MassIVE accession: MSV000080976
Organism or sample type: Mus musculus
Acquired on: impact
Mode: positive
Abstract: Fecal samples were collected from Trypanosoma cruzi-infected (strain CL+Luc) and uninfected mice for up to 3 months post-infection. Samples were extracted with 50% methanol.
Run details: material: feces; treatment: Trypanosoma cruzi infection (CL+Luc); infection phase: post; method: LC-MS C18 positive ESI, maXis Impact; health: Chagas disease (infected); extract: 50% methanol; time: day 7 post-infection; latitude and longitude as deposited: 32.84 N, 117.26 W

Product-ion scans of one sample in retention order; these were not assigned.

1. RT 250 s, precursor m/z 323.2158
131.0744  100
103.0801  43
85.0708  13
133.1033  11
119.0899  10
59.0579  10
216.1063  10
86.1029  9
148.0785  9
258.1142  9
149.0874  8
81.0771  8
121.1068  7
107.0856  7
117.0748  7
129.0740  7
109.0694  6
132.0806  6
95.0902  6
105.0747  6
147.1228  5
303.2115  5

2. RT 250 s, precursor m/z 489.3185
233.1687  100
120.0856  61
261.1630  43
229.1583  34
86.1022  34
116.0756  24
234.1721  19
262.1664  7
121.0905  7
230.1630  6
199.1849  5
70.0722  4
263.1413  4
159.0977  3
203.0376  2
87.1058  2
374.2465  2
230.1376  2
487.3453  2
272.1784  2
175.1224  2
215.1425  2

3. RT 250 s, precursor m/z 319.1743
148.0804  100
194.0844  61
166.0898  60
134.0645  18
106.0700  10
195.0898  10
149.0860  10
176.0747  10
135.0711  9
259.1512  7
136.0797  7
105.0762  7
145.1059  7
131.0746  7
171.1212  6
132.0874  6
133.0698  6
167.0932  6
107.0545  5
143.0909  4
258.1135  4
107.0922  4

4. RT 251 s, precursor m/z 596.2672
462.2697  100
337.2558  46
463.2729  30
126.0269  15
319.2451  13
338.2593  12
227.1467  12
208.0677  11
480.2798  9
464.2707  7
213.1674  6
209.1364  5
227.1823  5
199.1524  5
478.2656  4
159.1216  4
241.1988  4
320.2483  3
335.2400  3
481.2823  3
460.2536  3
352.1600  3

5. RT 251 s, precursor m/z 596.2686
462.2691  100
337.2552  49
463.2724  32
126.0266  16
319.2451  16
227.1463  14
338.2593  13
208.0678  13
480.2796  8
464.2707  7
213.1674  7
199.1522  6
209.1360  6
227.1832  5
159.1209  4
320.2479  4
241.1987  4
352.1608  3
229.1615  3
211.1515  3
295.2089  3
185.1367  3

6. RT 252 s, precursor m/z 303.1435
257.1322  100
229.1364  50
146.0657  39
180.1065  23
258.1352  21
243.1134  20
285.1243  18
228.0894  12
242.1115  12
138.0945  12
240.1035  11
214.1127  10
212.1121  10
124.0797  10
255.1177  9
147.1215  9
229.0989  9
213.1098  8
136.0821  8
227.1241  7
215.1205  7
119.0904  7

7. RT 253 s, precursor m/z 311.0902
156.0813  100
156.0157  38
108.0494  37
92.0548  22
245.1069  12
154.0656  11
155.0732  8
218.0267  8
173.0615  7
157.0837  6
141.0576  4
230.0826  4
127.0555  4
125.0627  3
110.0649  3
157.0196  3
93.0597  2
109.0525  2
120.0605  2
236.0382  2
158.0145  1
65.0457  1

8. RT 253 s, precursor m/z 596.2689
462.2694  100
337.2555  48
463.2722  31
319.2447  15
126.0266  15
338.2591  14
227.1468  13
208.0678  12
480.2788  8
464.2710  7
213.1675  6
209.1362  5
199.1520  5
227.1833  5
241.1985  4
320.2479  4
478.2635  4
159.1215  4
352.1601  3
228.1505  3
335.2404  3
229.1623  3

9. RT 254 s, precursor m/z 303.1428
257.1321  100
146.0648  89
180.1059  56
255.1157  46
229.1372  45
148.0798  25
241.0991  24
227.1210  24
243.1146  23
124.0827  21
240.0953  21
212.1117  17
258.1343  15
285.1240  15
121.1051  14
242.1090  14
228.1236  13
136.0817  13
256.1189  13
199.1283  12
214.1221  11
213.1068  11

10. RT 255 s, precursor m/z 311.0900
156.0813  100
156.0156  41
108.0496  40
92.0550  24
154.0655  12
245.1069  9
155.0733  8
218.0267  7
173.0623  7
157.0845  7
127.0546  4
110.0649  4
141.0575  4
230.0836  4
125.0625  3
109.0523  3
93.0600  2
157.0197  2
158.0123  2
120.0612  2
126.0697  2
236.0380  1

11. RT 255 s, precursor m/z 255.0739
199.0789  100
137.0278  61
227.0735  53
181.0692  44
237.0571  24
91.0603  21
153.0751  20
200.0839  14
145.0318  11
152.0679  10
171.0832  10
182.0757  9
157.0695  9
133.0332  9
129.0753  8
169.0707  7
123.0481  6
210.0753  6
97.0694  6
143.0929  6
119.0528  6
198.0704  6

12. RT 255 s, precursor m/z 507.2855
382.2608  100
221.1574  47
126.0261  30
383.2648  25
203.1474  24
144.1065  15
381.2758  15
175.1517  14
435.2577  13
185.1369  13
137.1003  10
85.0343  8
346.1722  8
162.1167  7
120.0857  7
222.1595  6
119.0899  6
193.1619  6
328.1620  5
123.0862  5
323.1899  4
450.1603  4

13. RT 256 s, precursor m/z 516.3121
126.0268  100
462.2690  78
337.2555  72
480.2793  27
159.1212  26
161.1369  25
355.2660  25
463.2712  23
338.2596  23
208.0678  21
319.2452  20
147.1209  15
199.1520  14
213.1681  13
173.1364  11
481.2822  10
177.1317  9
227.1470  9
175.1525  9
145.1062  9
300.1294  8
241.1612  8

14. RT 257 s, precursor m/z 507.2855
382.2618  100
221.1581  56
126.0270  50
383.2649  32
381.2789  23
203.1468  23
175.1520  23
435.2586  21
185.1368  20
85.0336  17
137.1010  15
144.1066  15
123.0849  11
119.0902  11
222.1606  9
346.1703  7
193.1628  7
162.1175  6
120.0887  6
133.1060  5
384.2704  5
436.2591  5

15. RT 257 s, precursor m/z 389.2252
317.1960  100
318.1999  12
331.2109  4
107.0914  4
149.0273  3
202.0345  3
175.1516  3
147.1201  3
131.0884  2
313.1068  2
125.0867  2
133.1056  2
244.0481  2
167.1113  2
185.0978  2
344.1107  2
105.0743  2
169.0967  2
353.2469  2
173.1413  2
121.1052  2
119.0900  2

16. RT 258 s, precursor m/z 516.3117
126.0267  100
337.2545  63
462.2689  51
159.1211  23
480.2806  21
208.0676  21
161.1369  20
355.2666  20
463.2741  20
319.2429  19
338.2587  19
175.0907  16
159.0970  14
199.1517  13
177.1310  12
147.1210  12
213.1665  11
173.1363  10
133.1057  9
175.1528  8
356.2690  8
120.0858  8

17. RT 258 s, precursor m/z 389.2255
317.1975  100
318.1983  16
331.2131  9
109.1050  6
285.1173  6
260.0421  5
244.0425  5
147.0853  4
133.1093  4
145.1089  4
157.1056  4
253.0922  4
159.1246  4
167.1125  4
226.0370  4
121.1075  4
284.1058  3
109.0697  3
130.0696  3
149.0996  3
353.2471  3
175.1226  3

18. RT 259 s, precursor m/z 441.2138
177.0586  100
145.0333  35
178.0617  14
265.1571  14
149.0660  9
117.0354  6
124.0464  6
137.0666  6
439.2763  5
110.0744  4
157.1074  4
267.1720  4
119.0891  4
95.0891  4
125.0673  3
121.1082  3
229.1601  3
131.0540  3
86.1009  3
146.0361  3
248.1295  3
378.1940  3

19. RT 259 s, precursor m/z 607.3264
359.1622  100
360.1667  21
358.1546  14
482.2285  13
464.2186  12
466.2357  11
483.2351  10
465.2259  9
589.3022  6
331.1668  6
462.2673  5
467.2385  4
229.1591  4
361.1701  4
468.2448  3
421.2409  3
214.1227  3
120.0871  3
591.3191  3
590.2994  3
299.1357  3
327.2069  3

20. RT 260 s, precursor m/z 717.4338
229.1584  100
213.1640  47
185.1694  23
489.2732  21
360.2314  20
120.0856  19
277.1221  19
230.1612  10
86.1024  7
249.1276  7
214.1659  6
490.2755  6
361.2352  6
462.2721  6
340.1870  6
132.1069  5
376.1884  5
209.0949  5
186.1718  5
461.2758  4
358.1997  4
278.1243  4

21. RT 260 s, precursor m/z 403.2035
331.1763  100
332.1792  17
345.1909  13
273.1694  13
273.1396  5
95.0868  4
119.0898  4
151.1162  3
86.1038  3
284.0673  3

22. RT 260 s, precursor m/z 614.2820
462.2689  100
520.2709  35
337.2553  31
502.2605  31
484.2506  27
463.2717  21
480.2785  21
148.0080  20
395.2584  19
536.2346  16
263.1411  13
242.1532  10
126.0268  10
538.2801  8
338.2581  8
345.1470  8
481.2841  7
464.2716  7
319.2428  7
498.2915  6
208.0674  6
214.1602  6

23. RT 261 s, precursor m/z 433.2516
361.2225  100
362.2248  19
247.0902  4
159.0965  3
303.1800  3
137.0648  3
363.2221  3
130.0704  2
157.1051  2
147.1210  2
229.0788  2
133.1072  2
109.1061  2
369.2001  2
263.0887  2
351.1798  2
375.2330  2
135.1229  2
144.0856  1
199.1496  1
187.0864  1
197.1366  1

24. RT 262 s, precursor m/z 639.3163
345.1472  100
346.1499  22
470.2292  12
538.2392  6
536.2385  4
514.2193  4
471.2314  3
542.2591  3
347.1516  2
356.1414  2
515.2209  2
524.2408  2
537.2424  2
522.2463  1
539.2507  1
540.2263  1
516.2336  1
480.2111  1

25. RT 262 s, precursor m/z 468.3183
156.0814  100
110.0760  64
180.1048  36
422.3043  23
244.1670  16
86.1021  16
157.1368  13
157.0871  12
217.1392  8
423.3051  8
245.1301  7
111.0789  6
185.1341  6
147.1196  6
277.2197  6
107.0895  6
109.1066  5
120.0860  5
199.1853  5
159.0950  5
269.1950  4
466.2898  4

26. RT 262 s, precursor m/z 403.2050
331.1751  100
332.1789  16
345.1968  9
273.1697  8
256.1505  4
145.1061  4
126.0269  4
180.1044  4
273.1335  3
226.0931  3
159.0919  3
175.1130  3
284.0645  3
215.1477  3
313.0748  3
157.1051  3
119.0891  3
209.1063  3
111.0836  3
173.1407  3

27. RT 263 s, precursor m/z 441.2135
177.0586  100
145.0329  33
178.0619  11
265.1576  9
149.0642  5
117.0383  5
146.0362  3
248.1310  2
266.1607  1

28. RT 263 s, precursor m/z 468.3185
156.0816  100
110.0764  63
180.1050  17
422.3008  14
157.0838  8
111.0814  7
86.1013  7
157.1368  5
199.1865  5
120.0849  5
147.1228  4
423.3101  4
424.3129  4
277.2188  4
217.1369  4
171.1194  4
303.1804  4
159.1205  4
133.1073  3
181.1104  3
466.2881  3
137.0658  3

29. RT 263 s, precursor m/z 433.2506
361.2220  100
362.2253  18
375.2395  8
247.0905  7
369.1930  7
133.1074  6
351.1884  5
147.1228  5
211.0725  4
271.1237  4
363.2298  4
204.1085  4
351.1380  4
229.0819  4
137.0620  4
109.1065  3
180.1104  3
175.1167  3
119.0883  3
159.0979  3
170.0598  3
130.0940  3

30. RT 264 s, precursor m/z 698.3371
450.1687  100
451.1742  30
573.2388  26
574.2463  19
452.1693  13
575.2493  10
536.2350  6
301.1581  6
656.1827  5
450.0895  5
556.2045  4
180.1064  4
462.2723  4
463.2765  4
408.1650  4
576.2490  4
303.1714  3
480.2704  3
537.2391  3
410.1685  2
481.2838  2
557.2495  2

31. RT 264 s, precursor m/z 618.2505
373.1781  100
464.2211  23
465.2264  22
374.1820  17
496.2463  15
589.3023  14
497.2538  10
466.2318  9
520.2711  9
502.2619  7
484.2502  7
148.0084  7
357.1464  5
395.2579  5
421.2387  4
372.1716  3
462.2688  3
299.1415  3
406.2158  3
590.3076  3
540.0050  3
521.2739  3

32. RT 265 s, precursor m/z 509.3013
384.2776  100
126.0266  39
259.1944  33
385.2801  28
85.0339  24
330.1755  18
383.2922  17
144.1066  15
297.2076  12
195.1780  11
348.1870  11
325.2044  8
177.1680  7
241.1836  6
343.2165  5
260.1987  5
385.1404  5
180.1064  4
223.1733  4
162.1161  4
331.1776  4
298.2131  4

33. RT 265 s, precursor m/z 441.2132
177.0586  100
145.0334  32
178.0629  11
269.1931  9
265.1593  6
149.0636  6
251.1836  5
117.0379  4
146.0360  3
315.1988  3
241.1955  2
173.1343  2
248.1313  2
297.1837  2
179.0688  2
323.0918  2
93.0744  1
157.1051  1
439.1843  1
270.1917  1
439.2863  1
252.1887  1

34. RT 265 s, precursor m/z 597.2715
344.1736  100
345.1783  83
594.3375  61
462.2690  59
343.1680  38
469.2549  32
337.2553  30
470.2603  21
595.3397  17
463.2731  17
346.1799  15
468.2509  11
319.2453  10
126.0266  8
227.1474  8
208.0676  7
338.2583  7
464.2712  5
480.2799  5
471.2654  5
593.3338  4
213.1682  4

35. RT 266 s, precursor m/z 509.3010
384.2769  100
126.0268  44
85.0344  35
385.2823  30
259.1944  30
180.1057  20
255.1752  20
297.2077  19
383.2952  17
330.1754  17
195.1789  15
144.1066  15
343.1690  15
325.2017  13
507.3181  11
471.2885  9
128.0756  9
177.1694  9
348.1939  8
240.1957  8
298.2148  7
130.0908  7

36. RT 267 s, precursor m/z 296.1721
124.0811  100
285.1620  94
211.1273  50
110.0655  43
164.0749  35
225.1419  34
125.0888  32
136.0800  27
286.1658  25
212.1325  18
269.1324  16
283.1476  16
270.1393  16
271.1494  15
126.0952  15
284.1519  11
226.1494  11
180.1029  10
96.0858  10
197.1104  7
137.0836  7
107.0908  6

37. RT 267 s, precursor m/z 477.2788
405.2483  100
406.2521  21
126.0270  8
369.1981  6
351.1848  5
199.1515  4
269.1100  4
120.0854  4
462.2693  4
253.1993  3
352.1897  3
213.1700  3
391.1782  3
109.1066  3
451.1627  3
147.1214  3
121.1071  3
173.1329  3
107.0912  3
156.0774  3
175.1555  3
209.1361  3

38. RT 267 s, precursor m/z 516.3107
126.0263  100
462.2691  59
335.2397  47
337.2572  36
208.0675  30
343.1665  25
463.2740  24
345.1485  21
355.2680  21
159.1217  20
353.2487  19
319.2428  19
338.2571  17
145.1058  16
478.2683  16
480.2773  16
175.1152  14
147.1225  14
344.1738  14
133.1071  13
136.0807  12
354.2552  12

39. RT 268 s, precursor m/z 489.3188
233.1684  100
120.0853  55
261.1627  49
86.1019  31
116.0751  25
229.1582  21
234.1711  19
262.1663  8
121.0887  6
230.1634  4
419.2267  2
117.0780  2
374.2461  2
199.1828  2
209.1420  1
200.1459  1
375.2493  1
343.1640  1
308.1705  1
345.1458  1
103.0601  1
213.1613  1

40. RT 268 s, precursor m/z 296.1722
124.0805  100
285.1628  60
125.0881  42
211.1257  41
164.0736  31
136.0802  24
110.0658  23
283.1440  19
180.1059  18
271.1494  17
286.1657  15
107.0568  15
225.1399  14
212.1328  14
96.0860  13
239.1581  11
181.9841  11
270.1359  11
223.1254  10
284.1573  9
269.1379  9
206.1220  8

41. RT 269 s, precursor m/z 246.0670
228.0514  100
182.0645  15
229.0544  10
194.0633  8
212.0745  8
167.0773  5
166.0703  5
213.0799  5
204.0508  4
184.0796  4
200.0542  3
176.0560  3
201.0426  3
129.0752  3
230.0491  2
154.0685  2
156.0869  2
183.0681  2
198.0599  2
115.0603  2
173.0866  2
195.0690  2

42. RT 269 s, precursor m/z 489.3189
233.1689  100
120.0857  72
261.1636  46
86.1022  40
116.0758  34
229.1589  22
234.1728  18
262.1659  10
121.0890  9
419.2281  6
230.1598  3
374.2470  3
70.0713  3
87.1058  2
199.1834  2
117.0793  2
235.1764  2
263.1668  2
110.0784  2
180.1084  2
125.1022  1
159.1236  1

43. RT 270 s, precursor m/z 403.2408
331.2122  100
332.2158  19
333.2180  3

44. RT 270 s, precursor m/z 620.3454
206.1213  100
277.1943  78
454.2722  76
373.1788  75
472.2824  75
466.2352  65
467.2430  43
465.2268  33
464.2197  31
620.3368  29
455.2700  27
591.3177  26
473.2882  23
520.2719  21
148.0084  20
468.2491  19
278.1986  18
589.3047  17
207.1230  16
502.2632  14
484.2510  13
395.2587  11

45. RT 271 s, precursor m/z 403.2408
331.2121  100
332.2154  17
333.2181  2
273.1706  2

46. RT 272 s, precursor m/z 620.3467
373.1791  100
466.2357  92
464.2198  54
465.2264  47
467.2419  43
589.3030  32
591.3196  28
468.2485  25
277.1950  24
206.1217  24
454.2712  19
374.1825  18
496.2461  13
472.2837  13
520.2727  12
148.0082  11
421.2412  11
502.2593  11
484.2489  10
592.3223  10
540.0085  9
499.2691  9

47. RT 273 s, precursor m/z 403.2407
331.2119  100
332.2153  17
333.2173  2
273.1708  2
331.0849  2

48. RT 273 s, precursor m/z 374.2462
95.0912  100
109.1064  60
135.1226  53
147.1212  52
81.0764  51
121.1062  51
107.0904  46
313.2218  44
119.0897  41
279.2360  40
159.1217  40
261.2238  39
295.2124  38
161.1360  33
123.1222  31
145.1066  31
149.1379  30
131.0903  29
133.1063  29
355.2645  26
93.0748  25
247.1733  24

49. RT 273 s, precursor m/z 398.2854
331.2122  100
131.0752  55
103.0806  17
396.2602  5
132.0782  4
159.0865  4
105.0747  3
381.3179  3
123.1232  3
263.0904  3
135.1228  3
85.0708  3
121.1076  3
185.1367  3
133.1068  3
81.0768  3
86.1007  3
135.0853  2
395.2425  2
175.0799  2
145.1058  2

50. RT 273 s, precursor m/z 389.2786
353.2505  100
371.2587  44
157.1060  42
211.1495  31
159.1223  28
197.1362  25
145.1048  25
354.2553  21
171.1206  20
387.2361  19
95.0899  18
239.1832  18
225.1678  17
123.0855  16
169.1039  16
228.0504  16
147.1228  15
223.1522  15
119.0898  14
237.1661  14
252.1906  14
317.2310  14

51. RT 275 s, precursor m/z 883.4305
617.2496  100
323.0944  66
439.1883  48
618.2537  38
589.2559  19
324.0981  14
440.1901  13
422.1610  13
315.1360  12
493.1981  10
250.1478  9
619.2573  8
590.2600  7
615.2347  7
267.1737  6
437.1725  5
298.1115  4
137.0646  4
201.0573  3
291.0671  3
423.1667  3
494.2029  3

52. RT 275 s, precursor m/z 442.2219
137.0647  100
323.0934  48
250.1486  41
439.1907  32
267.1723  29
201.0596  22
422.1624  17
177.0617  16
256.0634  15
324.0942  14
138.0666  14
251.1482  13
179.0744  12
291.0691  10
147.1206  9
315.1393  8
298.1106  8
109.1076  7
135.1232  7
145.1073  7
378.0972  7
72.0868  7

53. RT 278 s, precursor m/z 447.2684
375.2383  100
376.2398  21
253.1990  8
110.0757  6
145.1067  4
140.1120  4
395.2975  4
147.1188  4
156.0818  4
369.1992  4
377.2491  4
271.2099  4
124.0815  4
157.1064  4
134.0327  4
287.2032  4
107.0908  3
121.1074  3
211.1525  3
163.1173  3
223.1396  3
351.1898  3

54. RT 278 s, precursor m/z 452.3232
110.0762  100
156.0816  77
406.3106  62
397.3122  42
145.1060  30
407.3139  24
253.1989  21
159.1203  19
415.3242  19
137.0635  18
281.2278  18
227.1822  18
271.2082  17
157.1038  17
213.1703  16
450.2952  16
339.2735  16
133.1060  15
161.1370  13
199.1535  12
95.0884  12
254.2008  12

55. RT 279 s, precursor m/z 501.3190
245.1686  100
217.1737  56
273.1631  50
98.1014  41
134.1008  22
246.1717  21
116.0755  15
132.0846  15
229.1592  12
274.1674  12
218.1772  11
126.0268  8
345.1476  7
337.2532  6
86.1019  6
463.2654  5
363.1523  5
462.2751  5
159.1204  4
120.0891  4
208.0670  4
145.1042  4

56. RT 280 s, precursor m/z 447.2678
375.2384  100
376.2411  22
389.2520  11
445.2617  9
110.0753  9
145.1051  9
271.2064  8
253.1999  8
134.0315  7
119.0897  6
109.1073  6
260.0401  5
147.1193  5
159.1210  5
140.1153  5
135.1212  5
136.0670  4
211.1511  4
133.1082  4
187.1528  4
124.0816  4
161.1385  4

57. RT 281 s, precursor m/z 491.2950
419.2643  100
420.2668  20
209.1350  8
149.1005  6
489.3144  5
351.1849  5
369.1990  4
421.2760  3
361.2161  3
145.1072  3
107.0903  3
333.2240  3
247.0934  3
284.2479  3
465.2464  3
171.1218  3
276.0550  3
126.0290  3
197.1360  3
420.2148  3
369.1592  3
173.1376  3

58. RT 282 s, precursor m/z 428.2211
165.0953  100
255.1010  23
137.0648  14
166.0979  13
162.1179  11
137.1022  10
123.0589  6
253.0874  6
95.0917  5
205.0657  5
109.1074  5
157.1053  5
276.1298  4
412.2203  4
121.1063  4
425.2573  4
256.0819  4
220.1369  4
267.1759  4
123.1209  4
171.1214  4
426.2028  4

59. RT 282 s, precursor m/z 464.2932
389.2155  100
461.2380  93
462.2448  54
390.2191  30
126.0259  24
464.2931  22
147.1206  20
159.1201  19
213.1696  17
109.1070  16
145.1060  16
107.0908  16
201.1685  16
135.1191  16
133.1065  16
320.0876  16
215.1830  15
119.0919  15
331.2102  13
339.2702  13
319.2416  12
161.1373  12

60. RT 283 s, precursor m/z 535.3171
410.2928  100
126.0271  44
249.1887  43
411.2957  28
409.3085  16
85.0344  14
144.1068  14
462.2698  13
148.0086  12
121.1063  10
231.1771  10
351.2196  8
374.2011  8
250.1917  8
137.1003  8
484.2529  7
147.1221  7
135.1217  7
203.1838  7
213.1672  6
337.2545  6
356.1919  5

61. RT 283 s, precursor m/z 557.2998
554.2474  100
148.0081  61
555.2505  43
498.2144  23
373.2014  22
192.1061  18
396.1856  14
536.2371  13
288.1954  11
432.2765  10
428.2105  9
305.1899  8
499.2168  7
144.1056  6
518.2280  6
267.1747  5
149.0092  5
374.2048  4
126.0264  4
150.0041  4
537.2436  4
137.0641  4

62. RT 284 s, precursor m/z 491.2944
419.2630  100
367.1316  48
420.2656  30
368.1373  25
287.1682  20
405.1971  18
149.1018  18
137.0636  15
245.1546  13
304.1942  11
180.1046  11
387.1873  11
258.1869  11
423.2100  9
489.3207  9
369.1476  9
372.2588  9
145.1050  9
189.1308  9
159.1251  8
175.1118  8
469.2130  7

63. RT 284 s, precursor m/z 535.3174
410.2939  100
126.0267  48
463.2879  42
249.1889  39
411.2971  32
148.0080  24
409.3075  21
144.1062  17
462.2688  17
85.0340  15
231.1777  12
121.1052  11
533.3453  10
137.1017  10
484.2525  10
250.1939  9
162.1170  9
147.1218  9
464.2899  9
337.2507  9
133.1034  9
213.1674  8
